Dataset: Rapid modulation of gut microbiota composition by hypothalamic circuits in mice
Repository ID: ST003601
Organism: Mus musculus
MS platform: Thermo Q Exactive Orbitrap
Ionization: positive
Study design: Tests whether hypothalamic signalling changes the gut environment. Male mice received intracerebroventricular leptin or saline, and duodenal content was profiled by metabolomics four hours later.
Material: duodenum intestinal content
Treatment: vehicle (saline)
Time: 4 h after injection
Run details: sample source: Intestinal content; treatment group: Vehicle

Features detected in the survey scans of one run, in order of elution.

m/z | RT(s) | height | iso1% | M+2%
107.967 | 960 | 3.1e5 | - | -
418.266 | 960 | 7.0e4 | - | -
280.673 | 960 | 5.0e4 | - | -
126.055 | 963 | 1.3e6 | - | -
137.046 | 963 | 9.8e5 | - | -
259.086 | 963 | 2.5e5 | - | -
345.224 | 963 | 2.1e5 | - | -
213.123 | 963 | 4.3e4 | - | -
216.123 | 963 | 4.0e4 | - | -
231.170 | 963 | 3.6e4 | - | -
217.155 | 963 | 3.6e4 | - | -
214.253 | 963 | 3.5e4 | - | -
142.098 | 963 | 2.9e4 | - | -
72.081 | 966 | 5.4e5 | - | -
110.060 | 966 | 2.1e5 | - | -
131.120 | 966 | 3.7e4 | - | -
164.085 | 969 | 6.1e5 | - | -
157.074 | 969 | 4.6e5 | - | -
311.146 | 969 | 2.7e5 | - | -
83.081 | 969 | 1.8e5 | - | -
333.128 | 969 | 1.8e5 | - | -
93.045 | 969 | 1.5e5 | - | -
256.001 | 969 | 1.4e5 | - | -
331.208 | 969 | 1.1e5 | - | -
342.139 | 969 | 1.1e5 | - | -
194.033 | 969 | 9.1e4 | - | -
224.052 | 969 | 8.5e4 | - | -
339.143 | 969 | 8.2e4 | - | -
90.052 | 969 | 7.5e4 | - | -
132.107 | 969 | 7.2e4 | - | -
265.013 | 969 | 5.4e4 | - | -
167.093 | 969 | 5.3e4 | - | -
497.283 | 969 | 4.9e4 | - | -
92.059 | 969 | 4.8e4 | - | -
249.145 | 969 | 4.5e4 | - | -
172.152 | 969 | 4.0e4 | - | -
406.295 | 969 | 3.9e4 | - | -
272.991 | 969 | 3.4e4 | - | -
79.990 | 973 | 8.5e5 | - | -
187.070 | 973 | 5.3e5 | - | -
200.041 | 973 | 3.2e5 | - | -
156.082 | 973 | 2.5e5 | - | -
306.159 | 973 | 1.6e5 | - | -
112.050 | 973 | 1.4e5 | - | -
156.066 | 973 | 7.9e4 | - | -
216.014 | 973 | 5.4e4 | - | -
242.150 | 973 | 4.7e4 | - | -
174.124 | 973 | 3.8e4 | - | -
400.320 | 973 | 3.5e4 | - | -
173.129 | 973 | 3.2e4 | - | -
95.024 | 973 | 2.9e4 | - | -
208.181 | 976 | 4.0e5 | - | -
152.082 | 976 | 1.1e5 | - | -
209.052 | 976 | 9.7e4 | - | -
166.097 | 976 | 8.8e4 | - | -
114.034 | 976 | 8.7e4 | - | -
127.033 | 976 | 7.7e4 | - | -
396.311 | 976 | 4.9e4 | - | -
277.983 | 976 | 4.2e4 | - | -
294.227 | 976 | 3.2e4 | - | -
149.074 | 976 | 2.9e4 | - | -
124.087 | 979 | 1.5e6 | 6 | -
439.230 | 982 | 1.1e5 | - | -
253.129 | 982 | 9.6e4 | - | -
111.055 | 985 | 9.8e5 | 6 | -
161.128 | 985 | 3.1e5 | - | -
279.168 | 985 | 2.7e5 | 33 | -
509.275 | 985 | 1.0e5 | - | -
147.078 | 985 | 8.1e4 | - | -
138.066 | 985 | 7.9e4 | - | -
178.086 | 985 | 3.9e4 | - | -
162.091 | 985 | 3.3e4 | - | -
175.144 | 989 | 1.2e6 | - | -
118.066 | 989 | 4.0e5 | - | -
322.212 | 989 | 1.3e5 | - | -
347.229 | 989 | 1.1e5 | - | -
197.101 | 992 | 9.1e5 | 7 | -
349.230 | 992 | 6.2e5 | - | -
176.116 | 992 | 5.4e5 | - | -
489.114 | 992 | 4.2e5 | 14 | -
130.097 | 992 | 2.7e5 | - | -
371.212 | 992 | 2.1e5 | - | -
158.092 | 992 | 1.5e5 | - | -
212.139 | 992 | 1.1e5 | - | -
219.083 | 992 | 1.0e5 | - | -
184.124 | 992 | 1.0e5 | - | -
275.043 | 992 | 9.8e4 | - | -
358.185 | 992 | 8.2e4 | - | -
213.075 | 992 | 8.1e4 | - | -
184.144 | 992 | 5.1e4 | - | -
95.064 | 992 | 4.4e4 | - | -
369.263 | 992 | 3.6e4 | - | -
141.113 | 995 | 6.9e5 | - | -
72.081 | 995 | 5.0e5 | - | -
375.234 | 995 | 1.1e5 | - | -
282.078 | 995 | 9.4e4 | - | -
134.071 | 995 | 7.9e4 | - | -
207.109 | 995 | 6.6e4 | - | -
83.049 | 995 | 5.0e4 | - | -
83.067 | 995 | 4.5e4 | - | -
192.123 | 995 | 3.9e4 | - | -
110.027 | 995 | 3.7e4 | - | -
353.268 | 995 | 3.5e4 | - | -
157.108 | 995 | 3.5e4 | - | -
228.134 | 995 | 3.2e4 | - | -
148.043 | 995 | 3.2e4 | - | -
123.055 | 998 | 9.9e5 | - | -
274.187 | 998 | 4.8e5 | 11 | -
181.133 | 998 | 2.3e5 | - | -
110.060 | 998 | 2.1e5 | - | -
112.051 | 998 | 1.7e5 | - | -
114.099 | 998 | 8.4e4 | - | -
511.096 | 998 | 5.8e4 | - | -
148.087 | 998 | 4.8e4 | - | -
239.149 | 998 | 3.8e4 | - | -
112.087 | 1001 | 8.8e5 | - | -
257.124 | 1001 | 3.7e5 | - | -
246.181 | 1001 | 3.6e5 | - | -
260.172 | 1001 | 1.3e5 | - | -
241.129 | 1001 | 1.1e5 | - | -
199.132 | 1001 | 9.2e4 | - | -
172.956 | 1001 | 4.6e4 | - | -
158.964 | 1001 | 4.3e4 | - | -
639.573 | 1001 | 3.3e4 | - | -
141.048 | 1001 | 3.2e4 | - | -
95.024 | 1001 | 3.2e4 | - | -
165.113 | 1001 | 3.0e4 | - | -
317.218 | 1005 | 9.8e4 | - | -
142.939 | 1005 | 7.2e4 | - | -
374.239 | 1005 | 4.4e4 | - | -
201.991 | 1005 | 4.2e4 | - | -
241.002 | 1005 | 3.5e4 | - | -
104.071 | 1008 | 1.3e6 | - | -
62.060 | 1008 | 5.1e5 | - | -
249.096 | 1008 | 7.0e4 | - | -
169.134 | 1008 | 4.6e4 | - | -
570.324 | 1011 | 2.0e5 | 24 | -
120.095 | 1011 | 1.2e5 | - | -
186.124 | 1011 | 6.9e4 | - | -
113.090 | 1011 | 6.3e4 | - | -
85.076 | 1011 | 3.5e4 | - | -
409.314 | 1011 | 3.3e4 | - | -
214.647 | 1014 | 7.7e5 | 22 | -
79.990 | 1014 | 7.2e5 | - | -
83.058 | 1014 | 4.0e5 | - | -
169.095 | 1014 | 3.3e5 | - | -
187.180 | 1014 | 2.6e5 | - | -
146.165 | 1014 | 2.5e5 | - | -
242.642 | 1014 | 1.7e5 | - | -
343.209 | 1014 | 1.3e5 | - | -
209.128 | 1014 | 6.6e4 | - | -
373.219 | 1014 | 6.0e4 | - | -
228.170 | 1014 | 5.0e4 | - | -
121.084 | 1014 | 4.1e4 | - | -
136.048 | 1018 | 6.2e5 | 6 | -
293.218 | 1018 | 3.2e5 | - | -
272.171 | 1018 | 3.2e5 | - | -
137.103 | 1018 | 2.8e5 | - | -
129.102 | 1018 | 2.7e5 | - | -
191.077 | 1018 | 2.7e5 | - | -
232.165 | 1018 | 2.4e5 | - | -
148.110 | 1018 | 2.1e5 | - | -
288.228 | 1018 | 1.8e5 | - | -
144.618 | 1018 | 1.7e5 | - | -
247.037 | 1018 | 1.4e5 | - | -
347.137 | 1018 | 1.4e5 | - | -
315.200 | 1018 | 1.3e5 | - | -
154.124 | 1018 | 1.1e5 | - | -
152.022 | 1018 | 8.9e4 | - | -
179.627 | 1018 | 6.2e4 | - | -
330.178 | 1018 | 6.1e4 | - | -
269.019 | 1018 | 5.9e4 | - | -
209.103 | 1018 | 5.0e4 | - | -
109.072 | 1018 | 2.9e4 | - | -
122.071 | 1018 | 2.9e4 | - | -
506.493 | 1018 | 2.8e4 | - | -
84.081 | 1021 | 8.7e5 | - | -
173.128 | 1021 | 1.6e5 | - | -
171.113 | 1021 | 5.0e4 | - | -
231.170 | 1021 | 4.7e4 | - | -
213.123 | 1021 | 4.6e4 | - | -
76.039 | 1024 | 1.2e6 | - | -
369.249 | 1024 | 3.9e5 | 22 | -
227.125 | 1024 | 3.7e5 | - | -
156.072 | 1024 | 2.6e5 | - | -
650.383 | 1024 | 5.6e4 | 109 | -
131.129 | 1024 | 4.7e4 | - | -
121.069 | 1024 | 4.4e4 | - | -
230.211 | 1024 | 3.1e4 | - | -
185.128 | 1027 | 1.1e6 | 18 | -
246.181 | 1027 | 6.6e5 | - | -
137.107 | 1027 | 6.5e4 | - | -
132.097 | 1027 | 5.1e4 | - | -
136.087 | 1027 | 3.2e4 | - | -
116.066 | 1027 | 2.9e4 | - | -
123.594 | 1030 | 2.2e5 | - | -
241.129 | 1030 | 1.7e5 | - | -
205.155 | 1030 | 1.4e5 | - | -
83.081 | 1030 | 1.1e5 | - | -
114.100 | 1030 | 6.2e4 | - | -
85.084 | 1030 | 5.3e4 | - | -
246.133 | 1030 | 5.2e4 | - | -
147.079 | 1030 | 4.8e4 | - | -
198.097 | 1030 | 4.1e4 | - | -
162.091 | 1030 | 3.6e4 | - | -
97.063 | 1030 | 3.5e4 | - | -
214.253 | 1030 | 3.0e4 | - | -
129.055 | 1030 | 2.9e4 | - | -
257.124 | 1034 | 2.6e5 | - | -
329.193 | 1034 | 9.0e4 | - | -
625.824 | 1034 | 4.8e4 | 76 | -
178.071 | 1034 | 3.9e4 | - | -
291.033 | 1034 | 3.4e4 | - | -
172.133 | 1034 | 3.3e4 | - | -
135.088 | 1037 | 6.4e4 | - | -
233.022 | 1037 | 5.4e4 | - | -
217.155 | 1037 | 3.1e4 | - | -
115.087 | 1040 | 4.0e5 | - | -
260.197 | 1040 | 2.3e5 | - | -
177.061 | 1040 | 1.4e5 | - | -
246.156 | 1040 | 1.0e5 | - | -
187.144 | 1040 | 7.4e4 | - | -
262.039 | 1040 | 4.6e4 | - | -
206.102 | 1040 | 4.3e4 | - | -
121.084 | 1040 | 4.1e4 | - | -
441.340 | 1040 | 3.9e4 | - | -
345.213 | 1040 | 3.9e4 | - | -
196.097 | 1040 | 3.6e4 | - | -
72.044 | 1040 | 2.8e4 | - | -
150.058 | 1043 | 1.3e6 | - | -
317.193 | 1043 | 1.4e5 | - | -
114.055 | 1043 | 1.0e5 | - | -
338.182 | 1043 | 8.8e4 | - | -
168.113 | 1043 | 7.5e4 | - | -
159.113 | 1043 | 5.7e4 | - | -
81.025 | 1043 | 4.9e4 | - | -
139.095 | 1043 | 4.2e4 | - | -
140.118 | 1043 | 4.0e4 | - | -
215.103 | 1043 | 3.9e4 | - | -
145.097 | 1043 | 3.7e4 | - | -
216.123 | 1043 | 3.1e4 | - | -
143.118 | 1043 | 3.0e4 | - | -
359.203 | 1046 | 4.3e4 | - | -
217.105 | 1046 | 3.4e4 | - | -
188.128 | 1046 | 3.2e4 | - | -
144.138 | 1046 | 2.9e4 | - | -
283.104 | 1046 | 2.8e4 | - | -
428.784 | 1049 | 6.3e4 | - | -
150.091 | 1049 | 4.3e4 | - | -
113.107 | 1049 | 3.3e4 | - | -
83.063 | 1053 | 3.3e5 | - | -
406.295 | 1053 | 2.9e4 | - | -
409.314 | 1053 | 2.9e4 | - | -
284.135 | 1056 | 1.9e5 | - | -
164.921 | 1056 | 3.9e4 | - | -
83.068 | 1056 | 3.8e4 | - | -
288.228 | 1059 | 5.0e5 | 12 | -
144.618 | 1059 | 1.6e5 | - | -
243.109 | 1059 | 9.9e4 | - | -
74.071 | 1059 | 9.0e4 | - | -
213.639 | 1059 | 7.4e4 | - | -
213.098 | 1062 | 6.3e5 | - | -
153.113 | 1062 | 1.9e5 | - | -
235.080 | 1062 | 8.8e4 | - | -
142.939 | 1062 | 7.1e4 | - | -
270.119 | 1062 | 6.5e4 | - | -
114.035 | 1062 | 4.9e4 | - | -
150.058 | 1065 | 1.2e6 | - | -
289.187 | 1065 | 6.2e4 | - | -
183.965 | 1065 | 4.8e4 | - | -
90.052 | 1065 | 4.3e4 | - | -
83.041 | 1069 | 8.8e4 | - | -
138.103 | 1069 | 7.2e4 | - | -
84.066 | 1069 | 4.5e4 | - | -
83.063 | 1072 | 2.8e5 | - | -
331.197 | 1072 | 5.0e4 | - | -
246.156 | 1075 | 3.5e5 | - | -
114.074 | 1075 | 3.3e4 | - | -
76.039 | 1078 | 6.3e5 | - | -
167.118 | 1078 | 1.4e5 | - | -
302.244 | 1081 | 1.1e6 | 15 | -
152.124 | 1081 | 2.8e5 | - | -
365.239 | 1081 | 1.5e5 | - | -
243.170 | 1081 | 9.2e4 | - | -
338.220 | 1081 | 6.3e4 | - | -
144.618 | 1085 | 3.1e5 | - | -
276.166 | 1088 | 3.3e5 | - | -
232.140 | 1088 | 1.8e5 | - | -
349.208 | 1088 | 1.5e5 | - | -
174.953 | 1088 | 2.8e4 | - | -
150.058 | 1091 | 1.2e6 | - | -
76.039 | 1091 | 7.6e5 | - | -
170.165 | 1091 | 5.2e5 | - | -
90.977 | 1091 | 1.3e5 | - | -
199.143 | 1091 | 7.9e4 | - | -
305.182 | 1091 | 5.2e4 | - | -
214.253 | 1094 | 3.1e4 | - | -
218.150 | 1098 | 2.6e5 | - | -
145.145 | 1098 | 1.1e5 | - | -
137.046 | 1101 | 1.0e6 | - | -
121.084 | 1101 | 4.2e4 | - | -
195.006 | 1101 | 2.7e4 | - | -
82.945 | 1104 | 4.5e4 | - | -
196.097 | 1104 | 4.2e4 | - | -
355.284 | 1104 | 4.0e4 | - | -
227.139 | 1104 | 3.4e4 | - | -
178.086 | 1104 | 2.8e4 | - | -
248.160 | 1107 | 3.1e5 | - | -
270.142 | 1107 | 8.0e4 | - | -
161.128 | 1110 | 4.6e5 | - | -
139.098 | 1110 | 1.3e5 | - | -
204.134 | 1110 | 1.2e5 | - | -
262.151 | 1117 | 2.9e5 | - | -
246.156 | 1117 | 1.2e5 | - | -
159.149 | 1117 | 3.5e4 | - | -
76.039 | 1120 | 1.0e6 | - | -
132.107 | 1120 | 3.9e4 | - | -
158.154 | 1120 | 3.1e4 | - | -
74.060 | 1123 | 1.5e6 | - | -
150.058 | 1123 | 1.3e6 | - | -
104.071 | 1123 | 1.2e6 | - | -
111.044 | 1123 | 4.4e5 | - | -
61.029 | 1123 | 2.5e5 | - | -
114.063 | 1123 | 2.0e5 | - | -
75.100 | 1123 | 1.2e5 | - | -
169.097 | 1123 | 7.5e4 | - | -
183.124 | 1123 | 4.8e4 | - | -
163.079 | 1123 | 3.8e4 | - | -
154.072 | 1123 | 3.3e4 | - | -
326.305 | 1123 | 3.1e4 | - | -
137.046 | 1126 | 1.2e6 | - | -
118.066 | 1126 | 2.4e5 | - | -
206.152 | 1126 | 2.1e5 | - | -
89.071 | 1126 | 1.2e5 | - | -
218.150 | 1126 | 1.0e5 | - | -
136.076 | 1126 | 9.1e4 | - | -
175.108 | 1126 | 6.7e4 | - | -
112.039 | 1126 | 6.7e4 | - | -
114.035 | 1126 | 5.4e4 | - | -
121.084 | 1126 | 5.2e4 | - | -
87.055 | 1126 | 5.0e4 | - | -
210.112 | 1126 | 5.0e4 | - | -
205.097 | 1126 | 5.0e4 | - | -
231.170 | 1126 | 4.5e4 | - | -
227.139 | 1126 | 3.9e4 | - | -
122.071 | 1126 | 3.9e4 | - | -
164.107 | 1126 | 3.8e4 | - | -
112.059 | 1126 | 3.5e4 | - | -
183.113 | 1126 | 2.8e4 | - | -
110.027 | 1126 | 2.8e4 | - | -
400.321 | 1130 | 2.9e4 | - | -
234.145 | 1136 | 2.0e5 | - | -
83.080 | 1136 | 1.3e5 | - | -
216.196 | 1136 | 3.7e4 | - | -
96.922 | 1136 | 2.8e4 | - | -
183.965 | 1136 | 2.8e4 | - | -
144.982 | 1139 | 1.4e6 | - | -
88.076 | 1139 | 9.5e5 | - | -
123.055 | 1139 | 8.5e5 | - | -
141.113 | 1139 | 5.8e5 | - | -
520.509 | 1139 | 3.5e5 | - | -
88.112 | 1139 | 2.3e5 | - | -
69.045 | 1139 | 1.8e5 | - | -
96.044 | 1139 | 1.7e5 | - | -
610.540 | 1139 | 1.2e5 | - | -
142.948 | 1139 | 9.9e4 | - | -
636.556 | 1139 | 7.1e4 | - | -
183.989 | 1139 | 6.3e4 | - | -
662.572 | 1139 | 5.8e4 | 46 | -
178.123 | 1139 | 5.7e4 | - | -
121.974 | 1139 | 4.8e4 | - | -
369.263 | 1139 | 3.9e4 | - | -
240.944 | 1139 | 3.5e4 | - | -
97.063 | 1139 | 3.3e4 | - | -
632.523 | 1139 | 3.3e4 | - | -
250.903 | 1139 | 2.9e4 | - | -
268.104 | 1142 | 7.4e5 | - | -
114.062 | 1142 | 2.4e5 | - | -
151.096 | 1142 | 1.7e5 | - | -
112.051 | 1142 | 1.5e5 | - | -
158.964 | 1142 | 8.3e4 | - | -
175.954 | 1142 | 6.9e4 | - | -
388.305 | 1142 | 5.8e4 | - | -
277.922 | 1142 | 4.7e4 | - | -
114.074 | 1142 | 3.9e4 | - | -
188.128 | 1142 | 3.8e4 | - | -
228.007 | 1142 | 3.6e4 | - | -
149.074 | 1142 | 3.5e4 | - | -
169.080 | 1142 | 3.5e4 | - | -
182.118 | 1142 | 3.4e4 | - | -
538.519 | 1142 | 3.4e4 | - | -
178.071 | 1142 | 3.2e4 | - | -
230.186 | 1142 | 3.1e4 | - | -
211.108 | 1142 | 3.1e4 | - | -
406.295 | 1142 | 3.1e4 | - | -
506.493 | 1142 | 3.0e4 | - | -
214.253 | 1142 | 2.7e4 | - | -
202.180 | 1142 | 2.7e4 | - | -
156.150 | 1146 | 1.8e5 | - | -
208.918 | 1146 | 7.1e4 | - | -
